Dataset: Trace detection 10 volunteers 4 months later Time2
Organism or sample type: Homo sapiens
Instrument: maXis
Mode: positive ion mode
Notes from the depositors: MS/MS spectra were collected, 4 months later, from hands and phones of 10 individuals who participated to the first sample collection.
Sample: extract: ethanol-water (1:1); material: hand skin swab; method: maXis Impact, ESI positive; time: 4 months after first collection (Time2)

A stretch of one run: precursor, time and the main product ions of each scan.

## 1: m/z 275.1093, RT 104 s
```
123.0807 : 0.21
140.0090 : 0.18
143.1061 : 0.17
149.0593 : 0.18
162.0837 : 0.24
171.1539 : 0.25
193.0011 : 0.21
195.0692 : 0.21
202.0802 : 0.20
207.0672 : 0.18
217.1067 : 0.19
227.0292 : 0.17
229.1151 : 0.20
230.0021 : 0.23
231.0713 : 0.21
232.1344 : 0.20
233.9938 : 0.23
234.0730 : 0.25
240.1190 : 0.21
252.8948 : 0.19
253.0721 : 0.21
275.1096 : 1.00
```

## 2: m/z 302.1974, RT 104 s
```
86.9683 : 0.37
107.0492 : 0.39
116.0781 : 0.42
117.9705 : 0.37
123.1173 : 0.45
123.1360 : 0.44
137.0575 : 0.44
152.0409 : 0.35
203.0546 : 0.44
205.9975 : 0.37
209.1286 : 0.40
211.9731 : 0.38
217.0799 : 0.35
229.0699 : 0.36
229.2054 : 0.35
249.0672 : 0.36
251.0057 : 0.42
255.0515 : 0.44
255.1755 : 0.46
265.0483 : 0.37
283.1765 : 0.40
302.1980 : 1.00
```

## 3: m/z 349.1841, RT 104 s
```
115.0533 : 0.32
185.0901 : 0.35
186.0911 : 0.31
188.0674 : 0.26
203.0234 : 0.26
204.0939 : 0.43
204.9306 : 0.25
237.0665 : 0.21
247.1205 : 0.27
277.0495 : 0.22
278.0807 : 0.26
287.0731 : 0.29
291.1473 : 0.27
303.0016 : 0.29
303.1437 : 0.26
315.1667 : 0.37
318.0386 : 0.36
325.0546 : 0.21
326.0637 : 0.37
333.3088 : 0.27
336.0285 : 0.25
349.1825 : 1.00
```

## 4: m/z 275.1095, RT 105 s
```
107.0698 : 0.13
122.0957 : 0.14
143.1109 : 0.15
153.0536 : 0.15
163.1547 : 0.13
165.1078 : 0.14
168.0437 : 0.14
183.0305 : 0.12
213.1278 : 0.16
214.1256 : 0.20
216.1280 : 0.11
228.9556 : 0.12
230.0106 : 0.13
234.9629 : 0.11
234.9934 : 0.14
235.0971 : 0.16
235.9431 : 0.13
236.1480 : 0.17
239.0778 : 0.14
244.0609 : 0.18
273.1675 : 0.13
275.1115 : 1.00
```

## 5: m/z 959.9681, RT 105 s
```
242.0844 : 0.45
320.9128 : 0.33
379.8546 : 0.29
382.0143 : 0.59
398.0734 : 0.30
438.9546 : 0.46
479.5297 : 0.33
520.0267 : 0.30
524.8485 : 0.33
553.0621 : 0.34
623.0685 : 0.44
636.9453 : 0.49
673.4675 : 0.37
675.0591 : 0.38
684.9716 : 0.45
692.0632 : 0.50
695.2658 : 0.37
736.2816 : 0.36
813.0423 : 0.37
864.7825 : 0.55
941.4883 : 0.44
959.9576 : 1.00
```

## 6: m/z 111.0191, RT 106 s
```
79.0185 : 0.71
80.9799 : 0.49
88.0029 : 0.45
88.0182 : 0.51
88.0387 : 0.14
88.1172 : 0.40
97.0267 : 0.45
98.9620 : 0.42
99.0141 : 0.55
100.0052 : 0.49
100.0331 : 0.59
109.0192 : 1.00
```

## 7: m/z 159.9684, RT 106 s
```
97.0637 : 0.19
97.9695 : 0.78
97.9913 : 1.00
117.0385 : 0.50
123.0807 : 0.45
124.9624 : 0.38
135.0241 : 0.45
139.0451 : 0.42
141.0825 : 0.19
141.9588 : 0.34
143.1133 : 0.25
148.0381 : 1.00
149.0181 : 0.37
154.9801 : 0.39
157.0309 : 0.64
```

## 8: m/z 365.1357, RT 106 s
```
181.0749 : 0.27
183.0958 : 0.67
197.0840 : 0.24
205.1074 : 0.25
210.1053 : 0.25
221.0240 : 0.38
233.0692 : 0.25
242.8684 : 0.25
251.1192 : 0.25
277.1025 : 0.28
292.1499 : 0.35
297.1786 : 0.33
297.9133 : 0.24
303.1382 : 0.34
305.1880 : 0.33
319.0935 : 0.27
321.1176 : 0.25
334.9786 : 0.31
347.0770 : 0.28
349.1304 : 0.29
363.1678 : 0.40
365.1333 : 1.00
```

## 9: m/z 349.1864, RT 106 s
```
118.0656 : 0.21
119.8695 : 0.09
125.0514 : 0.10
151.0951 : 0.22
182.9740 : 0.19
185.0762 : 0.21
188.0673 : 0.12
271.1680 : 0.15
272.0995 : 0.21
274.0663 : 0.18
275.1414 : 0.13
285.0198 : 0.19
291.1065 : 0.17
300.2055 : 0.08
319.8298 : 0.10
320.1182 : 0.12
325.2089 : 0.15
329.2084 : 0.18
349.1814 : 1.00
```

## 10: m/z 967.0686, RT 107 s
```
228.9132 : 0.29
407.9696 : 0.34
411.2483 : 0.23
463.9216 : 0.25
470.8961 : 0.23
492.8300 : 0.24
505.4708 : 0.39
513.9584 : 0.24
530.9299 : 0.26
541.5850 : 0.29
545.9614 : 0.28
560.0482 : 0.32
584.1093 : 0.32
677.9668 : 0.35
678.9219 : 0.23
723.6776 : 0.37
736.1194 : 0.26
764.4542 : 0.36
767.9524 : 0.35
790.0372 : 0.27
922.0027 : 1.00
922.9993 : 0.51
```

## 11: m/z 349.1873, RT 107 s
```
121.0380 : 0.69
127.0871 : 0.76
157.0582 : 0.79
183.0978 : 0.81
191.0677 : 0.87
200.0595 : 0.78
217.0711 : 0.71
218.8840 : 0.74
228.7506 : 0.51
235.0574 : 0.51
241.0856 : 0.75
243.0204 : 0.65
246.1266 : 0.76
247.1267 : 0.65
271.1057 : 0.86
289.1471 : 0.46
305.1636 : 0.54
307.1067 : 1.00
320.8628 : 0.71
333.1707 : 0.53
334.9822 : 0.87
347.2624 : 0.53
```

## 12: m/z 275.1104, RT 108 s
```
88.0406 : 0.40
107.0471 : 0.40
109.1057 : 0.49
146.9938 : 0.31
159.0850 : 0.48
162.0431 : 1.00
169.0927 : 0.34
172.0663 : 0.40
176.8980 : 0.37
202.0858 : 0.41
205.0303 : 0.41
211.9788 : 0.40
217.1018 : 0.72
218.1079 : 0.50
227.0591 : 0.35
229.0958 : 0.44
234.9445 : 0.38
241.0048 : 0.33
245.0443 : 0.34
250.9394 : 0.45
253.1005 : 0.31
256.0886 : 0.42
```

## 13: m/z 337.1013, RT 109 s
```
140.0443 : 0.49
164.9313 : 0.52
168.0771 : 0.68
193.0287 : 0.53
195.1080 : 0.42
200.1017 : 0.59
217.1210 : 0.50
223.0583 : 0.61
223.1059 : 0.47
236.9959 : 0.54
249.1456 : 0.35
279.1405 : 0.38
291.0753 : 0.56
292.0818 : 0.58
315.9125 : 0.50
317.0986 : 0.50
319.1432 : 0.46
320.0006 : 0.41
322.1367 : 0.59
335.1643 : 0.66
335.2279 : 0.35
337.1042 : 1.00
```

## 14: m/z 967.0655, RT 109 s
```
294.1364 : 0.31
321.9295 : 0.27
344.0950 : 0.31
356.0399 : 0.31
359.1900 : 0.43
449.0482 : 0.27
453.0424 : 0.35
453.9621 : 0.26
483.0836 : 0.35
501.1488 : 0.45
544.4743 : 0.42
641.7408 : 0.29
672.6309 : 0.42
704.0093 : 0.33
771.0494 : 0.25
781.1234 : 0.31
789.9774 : 0.30
790.0259 : 0.38
801.3265 : 0.26
840.9418 : 0.25
902.0702 : 0.32
922.0125 : 1.00
```

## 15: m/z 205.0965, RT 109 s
```
93.0723 : 0.10
111.0456 : 0.10
113.0553 : 0.08
115.0383 : 0.11
118.0613 : 0.10
130.0656 : 0.10
130.9823 : 0.11
145.0795 : 0.10
146.0595 : 0.41
147.0663 : 0.10
158.0050 : 0.09
159.0885 : 0.15
160.0933 : 0.09
166.0630 : 0.10
169.0798 : 0.17
170.0595 : 0.08
170.0776 : 0.10
188.0702 : 1.00
189.0758 : 0.34
194.0033 : 0.14
199.1458 : 0.15
205.0942 : 0.65
```

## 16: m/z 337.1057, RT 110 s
```
172.0768 : 0.49
183.0952 : 0.68
197.0422 : 0.62
199.0615 : 0.80
206.0947 : 0.59
207.0959 : 0.68
216.0374 : 1.00
224.0940 : 0.51
246.1735 : 0.43
269.7868 : 0.78
273.1479 : 0.68
275.9905 : 0.51
276.9932 : 0.41
278.0442 : 0.63
279.1437 : 0.53
280.1288 : 0.78
293.0317 : 0.65
295.0144 : 0.53
311.1904 : 0.55
314.0865 : 0.54
316.8932 : 0.39
335.2082 : 0.61
```

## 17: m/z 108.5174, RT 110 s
```
84.0167 : 0.74
95.0332 : 0.68
98.0071 : 1.00
105.0326 : 0.90
```

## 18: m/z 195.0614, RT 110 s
```
85.0653 : 0.56
107.0698 : 0.49
109.0663 : 0.44
113.0913 : 0.54
133.0816 : 0.45
135.0507 : 0.44
136.0784 : 0.56
136.9198 : 0.50
149.0180 : 0.61
151.0951 : 0.45
152.9488 : 0.58
160.0555 : 0.56
168.1443 : 0.45
168.9867 : 0.65
170.9925 : 0.43
171.9854 : 0.50
176.0605 : 0.74
176.9537 : 0.53
176.9828 : 0.49
182.1082 : 0.42
187.0888 : 0.45
195.0633 : 1.00
```

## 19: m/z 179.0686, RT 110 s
```
109.0600 : 0.19
111.0435 : 0.42
125.9634 : 0.09
132.0072 : 0.32
147.0518 : 0.29
148.9403 : 0.48
150.0109 : 0.35
155.0445 : 0.38
156.0846 : 0.32
161.0617 : 0.27
164.9748 : 0.39
166.9876 : 0.13
167.0442 : 0.39
176.9775 : 0.44
177.1470 : 0.27
179.0708 : 1.00
```

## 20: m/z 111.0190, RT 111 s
```
79.0167 : 0.54
84.9589 : 0.32
88.0033 : 0.55
88.0230 : 0.44
90.8660 : 0.19
97.0265 : 1.00
97.1030 : 0.12
97.9954 : 0.10
100.0113 : 0.53
100.9229 : 0.18
102.0338 : 0.63
106.0140 : 0.46
109.0227 : 0.53
```

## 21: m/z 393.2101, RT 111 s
```
102.0617 : 0.18
130.0638 : 0.17
163.0684 : 0.14
165.0670 : 0.14
181.0222 : 0.18
183.0926 : 0.13
196.1382 : 0.13
224.1091 : 0.16
225.0038 : 0.16
235.0912 : 0.15
247.0175 : 0.18
261.0910 : 0.15
265.0290 : 0.14
325.2558 : 0.18
331.1761 : 0.15
345.0448 : 0.13
346.1769 : 0.15
352.9976 : 0.16
373.2088 : 0.17
374.8061 : 0.17
391.0805 : 0.13
393.2083 : 1.00
```

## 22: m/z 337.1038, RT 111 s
```
111.1191 : 0.42
120.0811 : 0.43
133.0840 : 0.34
168.0180 : 0.37
177.1048 : 0.40
220.9887 : 0.35
225.1113 : 0.38
231.0836 : 0.43
240.1408 : 0.34
247.0863 : 0.36
251.0879 : 0.35
255.9647 : 0.36
257.0516 : 0.38
273.0790 : 0.33
275.0723 : 0.35
292.1876 : 0.36
295.1924 : 0.35
313.0224 : 0.37
320.1755 : 0.35
321.1698 : 0.47
335.1874 : 0.49
337.1060 : 1.00
```

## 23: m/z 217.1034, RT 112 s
```
99.0443 : 1.00
106.0488 : 0.52
113.0935 : 0.89
127.0671 : 0.58
132.0300 : 0.65
136.0669 : 0.50
138.0894 : 0.80
141.0495 : 0.91
144.0816 : 0.26
157.0784 : 0.71
164.1121 : 0.45
181.0865 : 0.61
183.0980 : 0.77
185.0448 : 0.97
186.0695 : 0.91
188.0347 : 1.00
192.9957 : 0.85
193.0427 : 0.99
195.0388 : 0.38
195.9543 : 0.85
196.0239 : 0.44
200.0963 : 0.56
```

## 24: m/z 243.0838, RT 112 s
```
85.0983 : 0.08
114.9530 : 0.08
115.9645 : 0.10
121.0272 : 0.08
131.0780 : 0.07
149.0982 : 0.09
163.1802 : 0.08
171.1096 : 0.08
176.0310 : 0.11
181.0516 : 0.08
185.0772 : 0.08
193.1892 : 0.08
200.0259 : 0.10
201.0348 : 0.11
207.1017 : 0.08
209.1200 : 0.12
213.0930 : 0.08
215.0936 : 0.09
217.0712 : 0.09
221.2017 : 0.10
222.0579 : 0.08
243.0839 : 1.00
```

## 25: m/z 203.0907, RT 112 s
```
93.0204 : 0.37
101.9491 : 0.28
111.0441 : 1.00
111.0854 : 0.30
123.0830 : 0.28
129.0594 : 0.36
138.0659 : 0.26
141.0920 : 0.30
146.0603 : 0.54
148.0357 : 0.32
150.0206 : 0.26
151.0487 : 0.29
157.0808 : 0.39
161.1223 : 0.31
169.0815 : 0.28
178.9529 : 0.30
179.0807 : 0.32
182.1136 : 0.30
188.0679 : 0.90
192.1119 : 0.31
198.1360 : 0.36
203.0929 : 0.79
```

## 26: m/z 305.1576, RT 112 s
```
98.0682 : 0.08
131.0005 : 0.08
137.0665 : 0.08
138.0566 : 0.07
139.0616 : 0.08
157.0908 : 0.08
185.0068 : 0.08
187.0932 : 0.11
194.0532 : 0.08
201.0856 : 0.07
203.0235 : 0.15
209.1200 : 0.08
215.9438 : 0.07
218.1105 : 0.07
219.0138 : 0.08
225.0992 : 0.08
259.0488 : 0.08
260.0949 : 0.07
268.0897 : 0.07
277.0619 : 0.18
286.1331 : 0.07
305.1585 : 1.00
```

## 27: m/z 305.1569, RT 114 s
```
123.0763 : 0.07
130.9982 : 0.08
137.0604 : 0.07
163.9666 : 0.08
166.9982 : 0.08
169.0668 : 0.08
185.0121 : 0.08
201.0855 : 0.06
215.0555 : 0.07
225.1200 : 0.08
227.0561 : 0.07
239.9648 : 0.07
246.9547 : 0.08
249.0420 : 0.07
263.0754 : 0.08
273.0853 : 0.09
277.0575 : 0.15
277.3200 : 0.08
286.9752 : 0.08
287.0663 : 0.08
290.0379 : 0.07
305.1567 : 1.00
```

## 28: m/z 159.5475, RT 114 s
```
96.9715 : 0.33
97.0656 : 0.37
97.9716 : 0.33
99.0790 : 0.31
101.0022 : 0.36
106.0302 : 0.32
111.0308 : 0.30
113.0638 : 0.31
113.1124 : 0.35
115.9837 : 0.30
123.0851 : 0.31
126.0450 : 0.36
138.0448 : 0.38
139.0288 : 0.38
139.0510 : 0.39
141.9630 : 0.29
144.0266 : 0.29
148.0393 : 0.37
148.0569 : 1.00
148.9985 : 0.34
149.0192 : 0.29
156.0448 : 0.33
```

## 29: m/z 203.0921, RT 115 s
```
82.0129 : 0.18
101.0580 : 0.37
101.9510 : 0.23
111.0444 : 0.37
111.1189 : 0.26
118.0504 : 0.16
129.0528 : 0.22
135.9900 : 0.21
139.0755 : 0.21
142.9822 : 0.25
144.0813 : 0.19
147.0685 : 0.17
163.0199 : 0.24
167.0686 : 0.22
169.0850 : 0.28
171.9774 : 0.16
178.9979 : 0.33
186.1072 : 0.15
186.9553 : 0.16
188.0704 : 0.37
199.0782 : 0.17
203.0921 : 1.00
```

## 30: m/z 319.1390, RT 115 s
```
127.1050 : 0.46
150.0595 : 0.55
151.0974 : 0.75
168.0513 : 0.63
171.0782 : 0.56
176.9694 : 0.44
203.0204 : 0.55
214.1342 : 0.58
239.1299 : 0.61
239.2345 : 0.47
240.0232 : 0.51
241.0696 : 0.55
258.1404 : 0.51
259.1115 : 1.00
261.0552 : 0.56
264.0672 : 0.62
271.9812 : 0.54
272.0107 : 0.47
277.0592 : 0.51
291.0792 : 0.49
303.1411 : 0.48
309.0907 : 0.55
```

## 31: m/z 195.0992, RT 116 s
```
95.0855 : 0.59
129.1030 : 0.67
133.0447 : 0.48
136.0713 : 0.51
145.0889 : 0.46
149.0519 : 0.61
153.0535 : 0.43
163.0529 : 0.44
167.0697 : 0.53
168.0048 : 0.45
175.0604 : 0.46
176.9853 : 0.41
184.0873 : 0.38
187.0560 : 0.17
192.9374 : 0.35
195.0960 : 1.00
```

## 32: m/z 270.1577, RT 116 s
```
96.9969 : 0.55
116.0351 : 0.59
118.0850 : 0.47
121.0905 : 0.42
133.0838 : 0.50
136.0736 : 0.47
139.1131 : 0.46
146.0325 : 0.54
185.0607 : 0.48
186.1072 : 0.42
201.9951 : 0.41
207.0012 : 0.68
214.9387 : 0.50
224.9019 : 0.46
226.1063 : 0.47
226.9390 : 0.56
229.1721 : 0.50
230.9949 : 0.41
239.1207 : 0.62
253.1255 : 1.00
254.1367 : 0.56
268.1448 : 0.47
```

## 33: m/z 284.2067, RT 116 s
```
89.0594 : 0.89
131.0847 : 0.42
133.0871 : 0.36
145.1057 : 0.41
149.1369 : 0.36
165.0974 : 0.38
173.0911 : 0.44
198.0434 : 0.34
199.0642 : 0.39
199.1709 : 0.39
209.1226 : 0.42
223.0285 : 0.42
225.0154 : 0.44
230.0255 : 0.38
239.1504 : 1.00
253.0592 : 0.35
254.1399 : 0.35
258.0733 : 0.50
265.1388 : 0.37
266.0307 : 0.40
269.2475 : 0.34
284.2037 : 0.38
```

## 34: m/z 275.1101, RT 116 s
```
97.0636 : 0.04
101.0708 : 0.03
139.0474 : 0.03
151.0754 : 0.03
153.0929 : 0.03
159.0928 : 0.03
178.0805 : 0.04
183.0735 : 0.03
199.0642 : 0.03
199.1147 : 0.03
202.0942 : 0.04
211.0756 : 0.03
217.1036 : 0.06
218.1221 : 0.03
228.0643 : 0.03
228.1579 : 0.03
233.0235 : 0.03
239.1576 : 0.03
242.1338 : 0.03
253.0192 : 0.04
262.0724 : 0.03
275.1090 : 1.00
```

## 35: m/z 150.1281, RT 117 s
```
83.0526 : 0.05
84.9588 : 0.05
88.0126 : 0.04
99.0798 : 0.04
108.9623 : 0.05
110.0056 : 0.03
116.9674 : 0.03
117.0277 : 0.05
120.0307 : 0.06
121.0293 : 0.05
122.0187 : 0.05
123.1580 : 0.04
126.0482 : 0.05
127.9838 : 0.04
128.0199 : 0.05
132.0049 : 0.12
135.1016 : 0.04
136.1131 : 0.05
139.0218 : 0.06
139.0519 : 0.06
148.0351 : 0.05
150.1268 : 1.00
```

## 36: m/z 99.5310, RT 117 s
```
79.0147 : 0.78
88.9974 : 0.85
90.9466 : 0.79
91.0253 : 0.37
97.0048 : 0.75
97.0244 : 1.00
98.0051 : 0.89
```

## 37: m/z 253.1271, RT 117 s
```
85.1001 : 0.39
103.0371 : 0.36
116.9760 : 0.43
121.0893 : 0.63
131.0681 : 0.39
133.0838 : 0.56
143.1037 : 0.37
168.0513 : 0.61
168.9788 : 0.46
175.0955 : 0.50
181.0514 : 0.54
187.0043 : 0.42
192.9899 : 0.47
195.0552 : 0.45
204.9960 : 0.52
206.0831 : 0.65
207.1263 : 1.00
214.0992 : 0.61
220.0633 : 0.50
220.9973 : 0.44
236.0409 : 0.49
243.0668 : 0.53
```

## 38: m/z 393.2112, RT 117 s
```
143.1132 : 0.10
166.0988 : 0.10
172.0845 : 0.11
193.0729 : 0.10
197.0728 : 0.13
209.0853 : 0.14
220.9411 : 0.10
223.0936 : 0.14
226.1094 : 0.12
237.0724 : 0.12
252.1293 : 0.10
276.1523 : 0.10
277.0924 : 0.11
281.8734 : 0.12
286.8571 : 0.11
301.0300 : 0.10
306.2144 : 0.12
320.1038 : 0.13
321.1123 : 0.12
351.8352 : 0.12
356.0999 : 0.11
393.2099 : 1.00
```

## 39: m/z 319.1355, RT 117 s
```
109.0662 : 0.23
133.0930 : 0.17
141.0682 : 0.17
152.9846 : 0.23
153.0954 : 0.19
156.9759 : 0.22
170.0775 : 0.19
187.0914 : 0.20
189.0456 : 0.21
193.1033 : 0.21
222.1111 : 0.23
227.0950 : 0.19
239.0130 : 0.18
239.0992 : 0.16
256.0471 : 0.20
259.1168 : 0.23
259.1487 : 0.23
277.0261 : 0.22
293.0349 : 0.23
303.1416 : 0.31
317.1219 : 0.22
319.1361 : 1.00
```

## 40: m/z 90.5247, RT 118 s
```
79.0172 : 1.00
88.0227 : 0.72
88.5306 : 0.38
90.5259 : 0.30
```

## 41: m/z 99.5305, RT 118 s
```
79.0059 : 0.77
79.9961 : 1.00
83.9966 : 0.53
88.0070 : 0.47
88.0201 : 0.64
98.0249 : 0.27
```

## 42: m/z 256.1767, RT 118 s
```
89.0611 : 0.14
97.0970 : 0.23
103.0735 : 0.16
111.0833 : 0.18
111.9660 : 0.18
125.0937 : 0.13
127.0692 : 0.17
133.0825 : 0.40
135.1097 : 0.18
136.1178 : 0.14
175.8937 : 0.14
203.0773 : 0.13
210.9977 : 0.15
214.0150 : 0.21
217.0360 : 0.20
225.1648 : 0.18
237.1185 : 0.20
237.1615 : 0.17
237.9467 : 0.18
239.1492 : 1.00
240.1494 : 0.22
241.1468 : 0.19
```

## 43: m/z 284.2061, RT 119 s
```
85.1001 : 0.53
86.1018 : 0.36
89.0562 : 0.65
99.1195 : 0.50
133.0879 : 0.37
134.0914 : 0.32
135.1212 : 0.39
141.9988 : 0.34
177.1152 : 0.40
182.0383 : 0.31
193.0924 : 0.29
202.1141 : 0.32
205.0930 : 0.32
215.8327 : 0.42
233.0267 : 0.31
239.1509 : 1.00
239.9494 : 0.29
242.2764 : 0.40
253.0404 : 0.35
263.0239 : 0.29
264.1127 : 0.30
267.1683 : 0.29
```

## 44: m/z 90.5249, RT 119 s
```
79.0179 : 0.54
86.9999 : 0.31
88.0224 : 1.00
88.5250 : 0.28
90.5250 : 0.64
```

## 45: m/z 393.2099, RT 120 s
```
95.0527 : 0.06
124.9937 : 0.08
137.0646 : 0.06
159.0676 : 0.07
182.0760 : 0.06
183.0979 : 0.07
191.1477 : 0.07
192.0265 : 0.07
198.0465 : 0.07
201.0405 : 0.06
223.0878 : 0.06
225.1023 : 0.08
225.1381 : 0.08
232.1254 : 0.06
236.0901 : 0.08
265.0661 : 0.08
293.1750 : 0.06
312.1040 : 0.06
348.1051 : 0.06
365.9052 : 0.08
391.2215 : 0.08
393.2104 : 1.00
```

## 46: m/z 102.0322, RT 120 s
```
75.0120 : 0.19
79.0164 : 0.80
84.9570 : 0.23
88.0222 : 1.00
88.0500 : 0.04
88.9074 : 0.13
89.0726 : 0.07
90.0162 : 0.07
97.0255 : 0.49
99.9496 : 0.06
100.0328 : 0.21
```

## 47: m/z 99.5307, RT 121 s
```
78.0008 : 0.92
79.0158 : 1.00
88.0213 : 0.71
97.0068 : 0.78
97.0294 : 0.88
98.0071 : 0.91
```

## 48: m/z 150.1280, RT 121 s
```
81.0695 : 0.07
100.0451 : 0.05
104.0091 : 0.06
105.0387 : 0.07
110.0069 : 0.06
110.0370 : 0.08
115.0042 : 0.07
119.0669 : 0.07
125.0559 : 0.01
128.0145 : 0.06
131.0279 : 0.02
132.0018 : 0.15
135.1040 : 0.11
136.1039 : 0.04
138.0238 : 0.07
139.0311 : 0.07
146.0255 : 0.04
150.1279 : 1.00
```

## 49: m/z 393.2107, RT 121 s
```
85.0983 : 0.06
149.0253 : 0.06
155.0619 : 0.06
183.1033 : 0.14
197.9988 : 0.07
207.9589 : 0.08
208.8985 : 0.05
212.0717 : 0.05
230.9413 : 0.06
243.0671 : 0.05
244.8513 : 0.06
246.1173 : 0.06
279.1205 : 0.07
306.0963 : 0.08
312.0231 : 0.06
314.1959 : 0.06
355.1545 : 0.06
357.2053 : 0.06
359.9828 : 0.08
376.1440 : 0.07
378.1672 : 0.07
393.2104 : 1.00
```

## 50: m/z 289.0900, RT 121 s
```
99.0463 : 0.22
104.0721 : 0.28
113.0659 : 0.29
117.9943 : 0.24
119.0886 : 0.24
139.0381 : 0.27
156.0697 : 0.27
161.0617 : 0.27
163.0404 : 0.26
168.9867 : 0.28
169.0436 : 0.26
176.0521 : 0.23
183.1113 : 0.25
189.0184 : 0.24
210.1199 : 0.27
221.0655 : 0.26
231.0794 : 0.35
243.0512 : 0.26
254.9245 : 0.27
260.0468 : 0.41
287.2350 : 0.28
289.0934 : 1.00
```

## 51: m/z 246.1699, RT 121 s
```
85.0286 : 0.20
86.0465 : 0.17
97.9914 : 0.13
119.0864 : 0.16
132.0273 : 0.15
140.1150 : 0.14
147.0060 : 0.17
147.0470 : 0.17
177.0014 : 0.13
181.0784 : 0.16
184.1037 : 0.18
185.0041 : 0.19
187.0972 : 0.33
191.0197 : 0.17
191.1476 : 0.20
206.0462 : 0.19
226.1874 : 0.19
228.0800 : 0.14
228.1010 : 0.14
229.0699 : 0.14
229.1663 : 0.21
246.1696 : 1.00
```

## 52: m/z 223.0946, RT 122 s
```
108.0812 : 0.06
141.9534 : 0.07
142.9776 : 0.06
156.9859 : 0.08
161.0490 : 0.09
161.1248 : 0.06
163.0835 : 0.07
163.1140 : 0.07
174.0718 : 0.05
176.0863 : 0.05
184.0955 : 0.05
188.1246 : 0.08
189.1305 : 0.08
191.0457 : 0.07
195.1275 : 0.06
202.0009 : 0.06
202.0801 : 0.08
203.0318 : 0.05
207.0929 : 0.05
211.0439 : 0.06
221.0713 : 0.08
223.0947 : 1.00
```

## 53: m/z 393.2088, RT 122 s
```
135.0749 : 0.07
139.0686 : 0.05
149.0204 : 0.11
152.0359 : 0.05
167.0956 : 0.06
195.0636 : 0.06
203.0970 : 0.07
223.0985 : 0.05
243.0607 : 0.06
263.0399 : 0.06
264.1320 : 0.07
277.0759 : 0.08
280.1720 : 0.07
301.1372 : 0.06
307.1974 : 0.06
309.2098 : 0.07
328.1368 : 0.05
329.0820 : 0.06
347.1622 : 0.07
376.0782 : 0.06
377.1403 : 0.07
393.2097 : 1.00
```

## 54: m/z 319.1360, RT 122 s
```
147.0348 : 0.17
147.0855 : 0.15
163.0759 : 0.15
185.0906 : 0.15
188.9143 : 0.16
196.1268 : 0.17
196.9918 : 0.14
201.0770 : 0.16
201.1081 : 0.17
220.1343 : 0.25
255.1691 : 0.14
258.9951 : 0.19
259.1168 : 0.24
270.0974 : 0.15
275.1140 : 0.15
278.0706 : 0.15
285.1945 : 0.18
298.0576 : 0.18
301.1855 : 0.17
303.1409 : 0.62
317.1115 : 0.15
319.1345 : 1.00
```

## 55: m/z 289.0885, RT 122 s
```
125.0559 : 0.30
139.0381 : 0.36
146.0278 : 0.48
165.0873 : 0.34
171.1095 : 0.30
175.0316 : 0.35
177.0675 : 0.31
187.0724 : 0.31
197.0952 : 0.34
200.0145 : 0.36
201.1363 : 0.40
206.1146 : 0.32
210.0591 : 0.38
219.0166 : 0.37
220.9944 : 0.32
237.1093 : 0.33
249.0640 : 0.31
266.0406 : 0.38
266.9373 : 0.36
269.1888 : 0.34
273.0874 : 0.36
289.0846 : 1.00
```

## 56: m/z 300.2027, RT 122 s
```
99.0482 : 0.44
101.9430 : 0.32
137.0225 : 0.38
141.9869 : 0.26
144.9979 : 0.28
149.1370 : 0.30
177.1072 : 0.34
185.0781 : 0.28
194.0504 : 0.29
227.0711 : 0.28
229.0758 : 0.26
239.1331 : 0.34
239.1639 : 0.29
258.0894 : 0.29
259.0239 : 0.26
259.0719 : 0.36
261.0682 : 0.28
267.1096 : 0.35
278.9541 : 0.45
283.1753 : 1.00
284.1744 : 0.30
287.0460 : 0.30
```

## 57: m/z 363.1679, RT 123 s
```
98.8759 : 0.14
114.0691 : 0.13
130.0932 : 0.13
168.1056 : 0.13
172.1237 : 0.13
177.0940 : 0.16
181.0916 : 0.16
189.1168 : 0.13
204.0682 : 0.13
221.0417 : 0.15
242.9894 : 0.17
249.0906 : 0.12
257.0673 : 0.15
282.0640 : 0.15
283.0777 : 0.12
283.1797 : 0.16
293.1133 : 0.14
303.1421 : 1.00
304.1441 : 0.24
305.1293 : 0.12
329.1939 : 0.14
339.0295 : 0.13
```

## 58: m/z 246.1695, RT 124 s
```
85.0304 : 0.12
85.0506 : 0.13
86.0954 : 0.13
90.0558 : 0.12
103.0756 : 0.12
132.0287 : 0.35
153.0849 : 0.17
162.9922 : 0.10
171.0446 : 0.15
183.1114 : 0.13
184.1011 : 0.09
185.0854 : 0.10
187.0971 : 0.41
201.1167 : 0.11
204.1907 : 0.10
212.1355 : 0.11
224.0792 : 0.16
225.0634 : 0.13
226.9514 : 0.18
227.0893 : 0.13
230.1406 : 0.13
246.1711 : 1.00
```

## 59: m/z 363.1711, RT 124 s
```
116.0696 : 0.12
123.1161 : 0.12
156.0723 : 0.09
170.0544 : 0.09
181.0458 : 0.11
185.0691 : 0.11
189.0349 : 0.09
207.0301 : 0.09
213.0844 : 0.13
243.0858 : 0.09
247.1301 : 0.10
270.1041 : 0.12
283.9459 : 0.10
303.1401 : 1.00
304.1426 : 0.13
305.1583 : 0.14
319.1542 : 0.10
327.0816 : 0.09
330.0614 : 0.08
339.2321 : 0.09
352.1045 : 0.12
361.1469 : 0.09
```

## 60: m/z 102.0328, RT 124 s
```
79.0180 : 0.97
82.0203 : 0.17
82.0816 : 0.13
84.9589 : 0.09
88.0234 : 1.00
88.0407 : 0.24
88.0668 : 0.03
88.8755 : 0.04
88.9149 : 0.07
89.0219 : 0.18
90.9438 : 0.18
91.0259 : 0.20
97.0304 : 0.24
100.0317 : 0.36
```

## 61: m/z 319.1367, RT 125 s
```
145.0604 : 0.08
153.0882 : 0.06
155.0447 : 0.08
159.1154 : 0.09
173.0993 : 0.06
173.1267 : 0.08
187.1048 : 0.07
197.0926 : 0.09
205.0163 : 0.06
205.0790 : 0.09
209.0770 : 0.08
232.0709 : 0.10
249.0737 : 0.07
256.0699 : 0.06
256.9783 : 0.07
263.1468 : 0.06
277.1094 : 0.09
285.0705 : 0.09
288.1636 : 0.06
301.1278 : 0.07
303.1434 : 0.26
319.1375 : 1.00
```

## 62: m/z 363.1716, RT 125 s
```
103.8692 : 0.09
126.0462 : 0.08
132.1055 : 0.10
165.0616 : 0.09
185.0746 : 0.09
188.0839 : 0.09
208.0882 : 0.09
231.1018 : 0.10
233.0755 : 0.08
235.9985 : 0.12
249.0894 : 0.09
282.0878 : 0.10
294.8096 : 0.09
303.1411 : 1.00
303.1891 : 0.09
304.1449 : 0.24
305.1501 : 0.14
306.2358 : 0.08
339.0454 : 0.09
341.2366 : 0.09
342.2447 : 0.10
358.0825 : 0.11
```

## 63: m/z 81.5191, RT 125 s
```
78.7550 : 0.27
79.0158 : 1.00
```
